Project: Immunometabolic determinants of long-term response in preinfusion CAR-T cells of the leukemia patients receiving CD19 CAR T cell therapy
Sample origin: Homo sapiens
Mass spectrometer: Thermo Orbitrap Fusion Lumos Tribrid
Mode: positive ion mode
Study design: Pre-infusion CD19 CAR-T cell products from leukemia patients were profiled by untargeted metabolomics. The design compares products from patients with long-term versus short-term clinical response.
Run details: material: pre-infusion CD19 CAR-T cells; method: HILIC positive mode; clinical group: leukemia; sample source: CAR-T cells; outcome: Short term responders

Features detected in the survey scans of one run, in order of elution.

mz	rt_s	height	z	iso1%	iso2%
545.3688	53	3.9e5	-	-	-
399.1933	53	3.7e5	-	-	-
577.5190	53	3.5e5	-	-	-
542.2069	53	3.5e5	-	-	-
674.4626	53	3.4e5	-	-	-
339.2894	53	3.4e5	-	-	-
628.5510	53	2.9e5	-	-	-
472.3400	53	2.4e5	-	-	-
646.3800	53	2.3e5	-	-	-
429.0888	53	1.6e5	-	-	-
320.2069	53	1.6e5	-	-	-
295.2270	53	1.4e5	-	-	-
721.5062	53	1.3e5	-	-	-
265.1434	53	9.7e4	-	-	-
369.1826	53	8.1e5	-	-	-
385.3467	53	6.1e5	1	24	-
345.2635	53	4.3e5	-	-	-
313.1201	53	3.8e5	-	-	-
386.2093	53	3.6e5	-	-	-
706.4518	53	3.6e5	-	-	-
74.0983	53	3.5e5	-	-	-
383.3310	53	3.4e5	-	-	-
618.3487	53	3.0e5	-	-	-
547.3995	53	2.9e5	-	-	-
366.3730	53	2.8e5	-	-	-
321.2426	53	2.7e5	-	-	-
327.0783	53	2.5e5	-	-	-
303.2322	53	2.4e5	-	-	-
323.1857	53	2.0e5	-	-	-
309.2062	53	1.7e5	-	-	-
258.2064	53	1.7e5	-	-	-
381.3352	53	1.6e5	-	-	-
317.1510	53	1.4e5	-	-	-
175.1118	53	1.3e5	-	-	-
316.1756	53	1.2e5	-	-	-
387.3259	53	1.1e5	-	-	-
207.1379	53	1.1e5	-	-	-
294.2067	53	1.1e5	-	-	-
321.3153	54	8.9e5	-	-	-
401.2170	54	8.3e5	-	-	-
